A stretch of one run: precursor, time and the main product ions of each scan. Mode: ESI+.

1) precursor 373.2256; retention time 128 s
strong (>30%): 295.1937
medium (5-30%): 355.2185 271.9402 373.2213 356.2853 245.2271 264.2339 356.1059 357.0610 315.1596 313.2084 284.2643 355.2602 268.9961 338.2689 338.3154 263.2384 356.1360
weak (<5%): 246.2239 355.0694 290.1136 165.1682 250.9874 324.2603 355.2445 338.2912

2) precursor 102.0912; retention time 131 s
strong (>30%): 60.0480 102.0935
medium (5-30%): 60.0843

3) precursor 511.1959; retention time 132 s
strong (>30%): 511.2007 184.0745
medium (5-30%): 455.1415 185.0744 493.3578 104.1087 493.3338 328.2874 252.2091 434.2728
weak (<5%): 493.4087 251.2174 86.0971 105.1100 258.1069 125.0016 455.1727

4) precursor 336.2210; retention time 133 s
strong (>30%): 295.1926
medium (5-30%): 268.2710
weak (<5%): 245.2270 319.2711 319.2825 162.1078

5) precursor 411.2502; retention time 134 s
strong (>30%): 310.1680
medium (5-30%): 351.1938 351.2058 369.1252 308.1513 370.2321 310.2241 327.0709 370.1937
weak (<5%): 308.1633 328.1720 306.1432

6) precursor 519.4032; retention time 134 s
strong (>30%): 519.3975
medium (5-30%): 459.2123 460.2544 501.3937 239.1643 502.3948
weak (<5%): 303.2228 465.3573 314.2796 460.2919 459.2738 459.2447 405.3028 502.4103 347.3160 483.3654 465.3875 255.1682 428.7646 237.1606 146.9836 389.3360 385.2971 321.2408 313.2907 167.1020 297.2453 104.1049 137.0988 131.1103 233.2243 175.1509 169.0940 67.0556

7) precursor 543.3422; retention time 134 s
strong (>30%): 543.3450
medium (5-30%): 341.3061 506.3496 104.1068 240.1016 506.2751
weak (<5%): 513.7946 472.4222 490.4359 447.2302 321.2331 541.6938 506.3794 502.2814 459.2184 373.1909 86.0978 162.9490 286.9297 491.2255 285.2740 484.2726 323.2168 316.9594

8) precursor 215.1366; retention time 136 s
strong (>30%): 113.9509 154.9784 173.1300 131.0813
medium (5-30%): 89.0340 173.1000 131.9610 71.9442 156.0898 131.1005 174.0069 198.1350 141.9481 179.1685 167.0748
weak (<5%): 69.9592 215.1344 113.9929 154.9303 114.0429

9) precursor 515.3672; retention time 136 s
strong (>30%): 515.3729
medium (5-30%): 265.1773 411.1835 247.1672 273.1793 455.1906
weak (<5%): 462.3961 455.1605 247.1939 395.2293 291.1906

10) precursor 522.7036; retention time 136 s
strong (>30%): 469.3857 184.0727 504.4098 505.4258 504.3844
medium (5-30%): 341.3056 104.1046 415.0724 501.3048 486.3905 147.1180 505.4097 104.1158

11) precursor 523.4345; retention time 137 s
strong (>30%): 505.4241 523.4311 184.0739 403.2131
medium (5-30%): 505.3561 469.4024 487.3881 104.1055 463.2257 463.2004 469.4230 201.1682 487.4134 389.3505
weak (<5%): 147.1360 463.2337 506.3622 363.2890 506.4343

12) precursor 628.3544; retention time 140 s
strong (>30%): 628.3527 546.3555 487.2787
medium (5-30%): 104.1074 465.2306 465.2542 295.2189 568.3380 105.1114
weak (<5%): 568.3173

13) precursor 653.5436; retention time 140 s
strong (>30%): 653.5447
medium (5-30%): 59.0630
weak (<5%): 636.2880 184.0714 507.2812 175.0491 627.4005 524.3684 635.2826 635.3751 507.2986

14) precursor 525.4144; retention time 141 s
strong (>30%): 184.0730 507.3644 185.0759
medium (5-30%): 104.1077 342.3083 523.7036 124.9994 105.1109
weak (<5%): 86.0979 448.2907 258.1091

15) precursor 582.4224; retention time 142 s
strong (>30%): 524.3721
medium (5-30%): 582.4253 184.0721 506.3606

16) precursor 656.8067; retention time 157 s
strong (>30%): 637.3026 639.3103 640.3173
medium (5-30%): 581.2441 656.8094 583.2453 584.2501 638.3073 654.3264 582.2503 525.1767 527.1851
weak (<5%): 648.2916 526.1790 393.0852

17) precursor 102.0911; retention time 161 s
strong (>30%): 60.0480 102.0934
medium (5-30%): 60.0834

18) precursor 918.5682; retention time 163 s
strong (>30%): 637.3012 918.5746
medium (5-30%): 581.2423
weak (<5%): 525.1819

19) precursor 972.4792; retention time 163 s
strong (>30%): 637.3005
medium (5-30%): 654.3190 972.4694 638.2904 335.1249 659.2901 581.2364 654.3487 637.2516
weak (<5%): 912.3889 660.2817 655.3140

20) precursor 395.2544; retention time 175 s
strong (>30%): 395.2579
medium (5-30%): 321.2120 335.2228 353.2151
weak (<5%): 377.3438 274.9381 378.3331 378.3068 181.1061 249.9227 378.2766 360.3325 251.1146 235.1951 312.1553 195.1233 183.1423

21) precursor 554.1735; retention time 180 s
strong (>30%): 371.1006 355.0701
medium (5-30%): 554.1734 223.0630 281.0504 266.9984 207.0321 537.1507 297.0804
weak (<5%): 519.1409 341.0186

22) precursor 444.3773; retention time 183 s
strong (>30%): 444.3795 324.2296 59.0629
medium (5-30%): 323.2237 310.2121 384.2474
weak (<5%): 309.2115 315.1747 427.2992 427.3894 384.2805 384.3199 409.3792 381.3716 354.2502 315.2640 311.3142 325.2166 315.1953 427.3383

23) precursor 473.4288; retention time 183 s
strong (>30%): 473.4250 88.1131
medium (5-30%): 420.3773 413.2759
weak (<5%): 456.4260 455.3389 420.2298 390.2252 88.0764 324.2426 420.4048 413.2571 413.2956

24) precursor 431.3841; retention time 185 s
strong (>30%): 165.0901 413.3208
medium (5-30%): 330.2437 137.0923 166.0999 197.1384 413.3516 184.0692 173.1375 371.2220 111.1182 244.2069 198.1836
weak (<5%): 396.3239 395.3467 95.0894 372.2003 371.3212 88.1160 196.1452

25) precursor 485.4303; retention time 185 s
strong (>30%): 324.2292 323.2262
medium (5-30%): 485.4307 384.2464 425.3178 383.2450 425.2803
weak (<5%): 384.2946 307.2437 365.2070 342.2407 432.3843 364.2605 425.3445

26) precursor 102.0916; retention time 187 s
strong (>30%): 60.0480 102.0929
medium (5-30%): 60.0834

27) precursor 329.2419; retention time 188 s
strong (>30%): 329.2433
medium (5-30%): 98.9844 174.9905 252.9981 176.9883 250.9993
weak (<5%): 80.9753 270.1493 245.1406 312.3219 171.0810 95.0866 210.0873

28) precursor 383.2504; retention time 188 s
strong (>30%): 323.2249 383.2534

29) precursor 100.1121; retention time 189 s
strong (>30%): 100.1143 55.0576 83.0873
medium (5-30%): 58.0675 58.0330 59.0684
weak (<5%): 77.0414 58.0773 53.0505

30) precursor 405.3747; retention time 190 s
strong (>30%): 405.3718 323.2245
medium (5-30%): 364.2472 345.2959 327.2878
weak (<5%): 179.1681 364.2736 322.2309 293.2506 222.1215 345.2144 279.2234 67.0735 151.1519 388.1779 370.3017 321.2776 293.2578 263.2794 123.1147 345.3193 341.2476 321.2612

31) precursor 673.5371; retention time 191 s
strong (>30%): 329.2421 673.5335
medium (5-30%): 367.2822 613.5080 389.2574 613.4797 631.5155
weak (<5%): 613.5298

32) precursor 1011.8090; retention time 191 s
strong (>30%): 1011.8078 667.5165
medium (5-30%): 727.5422 309.2088

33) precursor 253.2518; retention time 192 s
strong (>30%): 253.2503 236.1660 236.1797 211.1597
medium (5-30%): 134.0520 155.0308 146.0951 108.0776 84.0824 197.1268 57.0746 127.0876 194.0878 169.1151 151.0272 123.1165 169.0900 98.9855 211.0910
weak (<5%): 111.1227 67.0575

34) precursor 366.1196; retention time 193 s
strong (>30%): 279.0911 223.1052 181.0584 150.1041 324.1874 223.0735 325.2137 282.1784
medium (5-30%): 68.0115 198.1239 197.1496 172.0128 88.1107 349.2636 101.0622

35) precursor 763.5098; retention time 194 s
strong (>30%): 763.5081
medium (5-30%): 653.5023 309.2086 727.5239 383.2467 635.4860 401.2565 727.5806 690.4341
weak (<5%): 475.2910 616.4276 635.4626 635.5383 419.2142 419.2330 705.4556 690.4600

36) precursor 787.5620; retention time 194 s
strong (>30%): 787.5634 443.2678 727.5352
medium (5-30%): 309.2061 383.2545 635.4893 401.2610 695.5305
weak (<5%): 653.4893 443.3533 184.0726 503.1986 727.4523 697.4427

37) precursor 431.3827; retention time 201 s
strong (>30%): 349.2416 228.1908 244.1928 371.2498 310.2444 226.1826 121.1015 181.1531
medium (5-30%): 348.2641 311.1476 163.1426 227.1622 84.0896

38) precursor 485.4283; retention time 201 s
strong (>30%): 100.1139 468.3296 468.4075
medium (5-30%): 467.3939 423.8343 324.2250 425.2346 412.2493 101.0587 384.2580 365.2369 324.2415 59.0659

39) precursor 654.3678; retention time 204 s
strong (>30%): 637.3345
medium (5-30%): 654.3626 581.2767 353.1859
weak (<5%): 525.2150

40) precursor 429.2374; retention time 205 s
strong (>30%): 429.2377
medium (5-30%): 341.0157 165.0913 369.0076
weak (<5%): 383.3298 368.9063 324.9957 411.3271 394.3681 394.3855 383.3622 369.2592 147.0628 295.1944 324.9774 368.8753 281.0150 184.0630 73.0466 179.1056 297.0282

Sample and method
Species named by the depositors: Homo sapiens
Study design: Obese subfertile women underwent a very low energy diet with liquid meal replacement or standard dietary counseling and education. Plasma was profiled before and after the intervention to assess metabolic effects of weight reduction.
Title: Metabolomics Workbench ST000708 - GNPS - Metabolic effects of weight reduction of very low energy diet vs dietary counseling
